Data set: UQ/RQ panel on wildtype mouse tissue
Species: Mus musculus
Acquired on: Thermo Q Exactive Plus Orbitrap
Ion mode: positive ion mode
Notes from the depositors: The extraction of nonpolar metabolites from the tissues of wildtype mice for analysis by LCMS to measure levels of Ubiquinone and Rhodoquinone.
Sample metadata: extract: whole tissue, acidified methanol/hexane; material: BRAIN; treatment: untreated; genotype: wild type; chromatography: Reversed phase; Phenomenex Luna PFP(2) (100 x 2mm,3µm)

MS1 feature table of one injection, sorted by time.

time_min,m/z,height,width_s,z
0.72,630.544,2.5e4,11,-
0.72,891.469,2.5e4,5,-
0.72,600.502,2.0e4,4,-
0.73,864.524,2.5e4,2,-
0.73,914.452,2.2e4,1,-
0.73,876.544,6.9e4,1,-
0.73,902.596,5.0e4,4,-
0.73,886.552,4.4e4,10,-
0.73,908.496,3.5e4,1,-
0.73,833.575,4.0e4,1,-
0.73,861.519,3.9e4,2,1
0.73,857.529,2.7e4,3,-
0.73,881.516,4.1e4,8,-
0.73,911.549,3.6e4,5,-
0.73,935.516,3.2e4,4,-
0.74,893.509,2.0e4,1,-
0.74,866.525,6.0e4,3,-
0.74,856.497,5.3e4,1,-
0.74,898.479,3.7e4,5,-
0.74,870.489,3.3e4,3,-
0.74,923.499,3.1e4,3,-
0.74,951.495,2.9e4,3,-
0.74,903.579,2.5e4,3,-
0.74,818.562,6.7e4,2,1
0.74,829.502,5.2e4,3,-
0.74,877.560,3.5e4,2,-
0.74,890.463,2.8e4,11,-
0.74,914.461,2.8e4,3,1
0.74,978.519,2.7e4,2,-
0.74,894.546,2.6e4,2,-
0.75,912.458,2.7e4,2,-
0.75,906.617,6.7e4,12,-
0.75,896.477,4.0e4,4,-
0.75,897.483,3.9e4,3,-
0.75,952.494,2.1e4,2,-
0.75,924.489,3.6e4,3,-
0.75,962.546,2.4e4,4,-
0.75,797.570,6.9e4,3,-
0.75,882.508,6.8e4,6,1
0.75,867.526,3.1e4,3,-
0.75,760.219,2.0e4,1,-
0.75,950.493,5.8e4,3,-
0.75,947.500,2.3e4,3,-
0.76,829.559,5.0e4,3,-
0.76,854.483,4.5e4,3,-
0.76,908.509,3.7e4,4,-
0.76,922.489,2.5e4,2,-
0.76,817.525,7.6e4,4,-
0.76,823.532,3.1e4,1,-
0.76,899.485,2.8e4,3,-
0.76,851.637,3.6e4,3,-
0.76,877.578,3.0e4,2,-
0.76,867.519,2.4e4,1,-
0.77,934.517,5.6e4,4,-
0.77,902.568,3.2e4,7,-
0.78,803.567,4.4e4,10,-
0.78,869.481,3.3e4,3,-
0.78,776.322,3.3e4,3,-
0.78,857.547,2.3e4,2,-
0.78,816.685,3.1e4,5,-
0.79,856.565,3.7e4,2,-
0.79,708.505,2.7e4,5,-
0.79,792.796,3.0e4,9,-
0.79,911.550,2.6e4,2,-
0.79,681.481,2.4e4,2,-
0.80,739.552,2.2e4,13,-
0.80,775.539,7.1e4,1,-
0.80,820.536,4.5e4,1,1
0.80,665.459,2.8e4,2,-
0.80,866.468,2.6e4,10,-
0.80,707.538,2.0e4,8,-
0.80,685.394,2.6e4,6,-
0.80,857.535,2.5e4,1,-
0.80,641.364,2.5e4,2,-
0.81,853.506,3.1e4,5,-
0.81,874.495,2.8e4,1,-
0.81,861.514,4.0e4,2,-
0.81,908.519,2.3e4,3,-
0.81,822.475,2.1e4,2,-
0.81,788.042,2.0e4,4,-
0.81,845.519,2.7e4,1,-
0.81,761.302,2.0e4,1,-
0.82,706.538,4.2e4,66,-
0.82,760.873,4.5e4,53,-
0.82,857.536,2.6e4,2,-
0.83,772.570,5.2e4,3,-
0.83,854.579,5.0e4,8,-
0.83,764.509,4.4e4,14,-
0.83,831.497,4.2e4,2,-
0.83,800.021,2.4e4,3,-
0.83,846.481,2.1e4,1,-
0.84,906.592,3.1e4,1,-
0.84,816.678,2.8e4,1,-
0.84,883.522,2.1e4,3,-
0.84,877.508,2.5e4,1,-
0.84,911.549,2.2e4,4,-
0.85,869.479,2.6e4,15,-
0.85,775.541,7.8e4,1,-
0.85,716.545,2.3e4,3,-
0.85,768.320,3.6e4,4,-
0.85,826.567,2.7e4,1,-
0.86,776.321,3.4e4,5,-
0.86,850.498,2.6e4,1,-
0.86,788.035,2.7e4,3,-
0.86,822.483,2.0e4,1,-
0.86,772.584,5.7e4,1,-
0.86,820.565,4.1e4,1,-
0.86,857.552,2.0e4,2,-
0.86,833.598,5.1e4,6,-
0.86,876.517,4.2e4,3,-
0.87,861.507,4.3e4,16,-
0.87,772.571,6.0e4,1,-
0.87,839.537,4.3e4,13,-
0.87,906.615,3.9e4,2,-
0.87,878.508,2.0e4,1,-
0.87,803.560,3.7e4,1,-
0.88,800.018,2.1e4,2,-
0.88,874.488,2.7e4,4,-
0.88,819.580,3.3e4,23,-
0.88,839.555,5.3e4,1,-
0.88,820.536,3.7e4,2,-
0.88,689.575,2.9e4,2,-
0.88,877.512,2.7e4,2,-
0.88,792.043,2.0e4,1,-
0.88,845.519,2.0e4,1,-
0.89,768.777,7.5e4,3,1
0.89,769.256,4.3e4,2,-
0.89,856.540,3.1e4,1,-
0.89,796.036,2.8e4,22,-
0.89,764.513,4.7e4,8,-
0.89,826.582,2.5e4,2,-
0.89,603.376,2.1e4,1,2
0.89,893.493,2.3e4,8,-
0.89,688.576,4.7e4,2,-
0.89,619.519,3.3e4,3,-
0.90,831.521,4.0e4,2,-
0.90,881.513,3.0e4,3,-
0.90,878.508,2.0e4,1,-
0.90,875.494,2.3e4,8,-
0.91,876.513,4.2e4,3,-
0.91,886.543,3.8e4,2,-
0.91,906.617,4.5e4,2,-
0.91,844.524,3.3e4,1,-
0.91,846.490,2.3e4,2,-
0.91,601.335,2.0e4,8,-
0.91,776.321,3.6e4,1,-
0.91,792.247,3.2e4,5,-
0.91,854.562,2.8e4,1,1
0.91,765.529,2.7e4,8,-
0.91,878.519,2.1e4,1,-
0.91,846.476,2.0e4,2,-
0.92,708.494,5.0e4,2,1
0.92,876.501,4.8e4,1,-
0.92,874.489,3.2e4,4,-
0.92,822.478,2.5e4,2,-
0.92,857.531,2.0e4,3,-
0.92,788.045,2.8e4,4,-
0.92,830.555,4.4e4,1,-
0.92,911.555,2.2e4,2,-
0.92,646.550,2.1e4,2,-
0.92,882.510,3.3e4,4,-
0.92,816.684,3.2e4,6,-
0.92,902.566,3.0e4,17,1
0.93,856.571,3.6e4,1,-
0.93,821.535,2.4e4,2,-
0.93,925.508,2.2e4,7,-
0.93,910.559,3.3e4,1,-
0.93,862.523,2.7e4,5,-
0.93,831.498,3.7e4,1,-
0.93,800.023,2.1e4,3,-
0.94,908.520,2.5e4,7,-
0.94,788.913,2.1e4,1,-
0.94,765.511,3.3e4,2,-
0.94,772.588,5.9e4,7,-
0.94,665.463,3.4e4,3,-
0.94,817.556,2.1e4,1,-
0.94,768.320,3.4e4,1,-
0.94,883.514,2.5e4,1,-
0.95,830.555,5.8e4,1,-
0.95,761.875,2.3e4,1,-
0.95,941.483,2.2e4,20,1
0.96,636.545,7.4e4,65,-
0.96,776.854,5.7e4,69,-
0.96,911.548,2.0e4,3,-
0.96,705.560,2.0e4,5,-
0.96,854.576,4.1e4,3,-
0.96,906.618,3.8e4,5,-
0.96,816.527,6.5e4,12,-
0.96,846.488,2.3e4,1,-
0.96,842.577,2.0e4,1,-
0.96,773.588,2.4e4,1,-
0.97,621.438,3.6e4,2,-
0.97,892.493,3.1e4,7,-
0.97,855.568,2.2e4,3,-
0.97,862.516,3.1e4,1,-
0.97,882.508,3.1e4,1,-
0.97,620.437,7.2e4,3,-
0.97,833.596,5.1e4,30,-
0.98,805.565,3.2e4,1,-
0.98,803.568,3.9e4,7,-
0.98,882.522,3.9e4,1,-
0.98,880.506,4.4e4,2,-
0.98,876.512,4.3e4,1,-
0.98,817.547,2.7e4,3,-
0.98,788.039,2.4e4,4,-
0.99,830.554,4.5e4,1,-
0.99,866.466,2.5e4,8,-
0.99,874.476,3.2e4,2,-
1.00,854.580,3.5e4,2,-
1.00,826.567,2.8e4,11,-
1.00,861.509,5.8e4,18,-
1.00,828.534,3.5e4,12,-
1.00,731.714,2.5e4,4,-
1.00,890.465,2.0e4,2,-
1.01,830.499,5.7e4,13,-
1.01,857.534,2.6e4,2,-
1.01,893.494,2.4e4,6,-
1.01,803.555,4.1e4,2,-
1.01,654.550,2.2e4,9,-
1.01,773.592,2.2e4,1,-
1.01,830.555,5.3e4,1,-
1.02,764.507,3.9e4,15,-
1.02,800.024,2.0e4,2,-
1.02,688.519,2.6e4,2,-
1.02,761.875,2.4e4,1,-
1.02,776.788,5.6e4,35,-
1.03,876.503,4.6e4,3,-
1.03,816.683,3.3e4,17,-
1.03,821.532,2.4e4,1,-
1.03,792.247,3.0e4,2,-
1.03,846.491,2.3e4,2,1
1.03,845.531,2.2e4,6,-
1.03,868.470,4.0e4,5,-
1.03,804.031,2.4e4,26,-
1.04,775.544,7.3e4,6,-
1.04,839.635,5.9e4,43,-
1.04,890.456,2.2e4,2,-
1.04,792.796,2.6e4,7,-
1.04,685.394,2.9e4,3,-
1.04,760.809,3.4e4,1,-
1.04,688.524,2.3e4,4,-
1.05,874.495,2.6e4,2,-
1.05,800.026,2.1e4,2,-
1.05,830.555,4.7e4,2,-
1.05,773.597,2.1e4,1,-
1.05,776.261,4.8e4,69,-
1.05,846.491,2.4e4,2,-
1.05,705.558,2.4e4,6,-
1.05,644.496,2.4e4,3,-
1.06,803.571,3.9e4,2,-
1.06,831.503,3.9e4,1,-
1.06,855.559,2.5e4,2,-
1.06,678.475,2.0e4,2,-
1.06,775.554,6.9e4,2,-
1.06,882.510,3.5e4,6,-
1.06,641.364,2.4e4,6,-
1.07,772.578,5.5e4,2,-
1.07,886.553,4.3e4,11,-
1.07,864.529,2.0e4,2,-
1.07,862.525,3.0e4,4,-
1.07,876.497,4.3e4,3,-
1.07,854.580,3.2e4,2,-
1.07,856.585,3.7e4,3,-
1.07,857.550,2.1e4,2,-
1.08,874.486,3.1e4,11,1
1.08,829.543,2.1e4,2,-
1.08,768.320,3.0e4,2,-
1.08,911.550,2.6e4,15,-
1.08,845.520,2.3e4,3,-
1.08,868.464,3.7e4,1,-
1.08,877.510,2.7e4,2,1
1.08,800.018,2.0e4,1,-
1.09,600.474,2.3e4,2,-
1.09,792.247,2.9e4,4,-
1.09,775.558,6.6e4,1,-
1.09,803.562,3.9e4,2,-
1.10,844.527,4.0e4,18,-
1.10,854.562,2.6e4,1,-
1.10,773.579,2.6e4,2,-
1.10,908.520,2.0e4,2,-
1.10,853.507,2.8e4,18,-
1.10,634.449,2.4e4,4,-
1.10,761.876,2.4e4,2,-
1.10,846.482,2.3e4,2,-
1.10,772.586,6.0e4,3,-
1.11,765.527,3.4e4,11,-
1.11,868.480,3.2e4,3,-
1.11,877.507,2.6e4,1,-
1.11,788.038,2.6e4,3,-
1.11,890.459,2.4e4,6,-
1.11,775.545,7.4e4,2,-
1.12,880.504,4.9e4,11,-
1.12,773.595,2.2e4,2,-
1.12,877.518,2.2e4,1,-
1.12,768.320,2.5e4,1,-
1.12,630.545,2.4e4,21,-
1.12,866.456,2.2e4,1,-
1.12,910.549,3.4e4,6,-
1.12,820.539,3.4e4,3,-
1.12,892.492,3.1e4,12,-
1.13,886.552,4.1e4,4,-
1.13,828.535,3.1e4,1,-
1.13,826.566,2.3e4,4,-
1.13,877.506,2.9e4,2,-
1.13,866.468,2.3e4,2,-
1.13,742.541,3.4e4,29,1
1.13,883.512,2.1e4,2,-
1.14,842.578,2.2e4,3,-
1.14,765.527,2.5e4,3,-
1.14,788.913,2.1e4,1,-
1.15,772.588,5.4e4,5,-
1.15,817.547,2.6e4,4,-
1.15,803.571,4.0e4,4,-
1.15,856.587,4.6e4,1,-
1.15,876.502,3.9e4,1,-
1.15,831.552,3.4e4,3,-
1.15,828.547,3.2e4,1,-
1.16,820.561,3.3e4,1,-
1.16,776.321,3.2e4,1,-
1.16,792.248,2.7e4,1,-
1.16,846.490,2.0e4,2,-
1.17,882.510,4.2e4,9,-
1.17,760.809,3.6e4,2,-
1.17,868.472,4.2e4,7,1
1.17,821.529,2.2e4,1,-
1.17,788.913,2.1e4,1,-
1.17,856.567,3.8e4,1,-
1.17,731.713,2.1e4,1,-
1.17,830.498,4.7e4,10,1
1.17,853.505,2.5e4,9,-
1.18,765.513,3.2e4,1,-
1.18,875.495,2.6e4,10,-
1.18,803.567,3.7e4,1,-
1.18,829.532,2.4e4,6,-
1.18,761.876,2.3e4,3,-
1.18,893.493,2.2e4,3,-
1.18,701.526,2.1e4,1,-
1.19,773.596,2.6e4,1,-
1.19,817.549,2.2e4,3,-
1.19,925.508,2.1e4,18,1
1.19,856.591,4.0e4,1,-
1.19,862.524,3.2e4,8,-
1.19,792.248,2.8e4,1,-
1.19,845.532,2.5e4,7,-
1.19,749.536,5.9e4,2,-
1.19,819.581,2.9e4,1,-
1.19,892.500,2.8e4,1,-
1.20,857.558,2.1e4,1,-
1.20,828.536,3.6e4,7,-
1.20,883.524,2.1e4,4,-
1.20,803.558,3.7e4,1,-
1.20,772.592,5.3e4,1,-
1.20,906.618,3.9e4,7,-
1.20,788.040,2.3e4,8,-
1.21,876.509,4.8e4,2,-
1.21,768.320,2.8e4,4,-
1.21,892.495,2.6e4,3,-
1.22,902.567,3.0e4,10,-
1.22,612.539,2.2e4,8,-
1.22,866.460,2.2e4,1,-
1.22,623.499,2.0e4,11,-
1.22,784.040,2.1e4,1,-
1.22,846.493,2.1e4,3,-
1.23,854.558,3.2e4,10,-
1.23,776.321,3.3e4,1,-
1.23,773.594,2.2e4,2,-
1.23,805.557,3.7e4,45,-
1.23,803.568,3.7e4,5,-
1.23,874.484,3.3e4,6,-
1.23,857.575,2.3e4,2,-
1.24,764.500,2.7e4,3,-
1.25,775.542,7.2e4,1,-
1.25,830.556,4.8e4,4,-
1.25,819.588,3.0e4,4,-
1.25,820.518,3.5e4,2,-
1.25,866.462,2.1e4,1,-
1.26,906.590,3.7e4,3,-
1.26,773.582,2.4e4,1,-
1.26,869.478,1.9e4,4,-
1.26,882.511,3.6e4,5,1
1.26,857.563,2.3e4,3,-
1.26,796.038,2.5e4,6,-
1.26,868.482,2.6e4,2,-
1.27,846.488,2.1e4,4,-
1.27,765.527,2.8e4,7,-
1.27,761.876,2.1e4,1,-
1.27,768.320,2.5e4,4,-
1.28,831.532,2.7e4,1,-
1.28,731.714,2.2e4,2,-
1.28,665.460,2.0e4,3,-
1.29,844.525,3.1e4,5,-
1.29,876.514,3.9e4,3,1
1.29,892.495,2.9e4,10,-
1.29,831.501,2.7e4,1,-
1.29,775.554,7.2e4,2,-
1.30,889.573,4.9e4,67,-
1.30,868.475,3.3e4,2,-
1.30,883.511,2.1e4,1,-
1.30,906.617,4.6e4,6,-
1.30,854.552,2.6e4,2,-
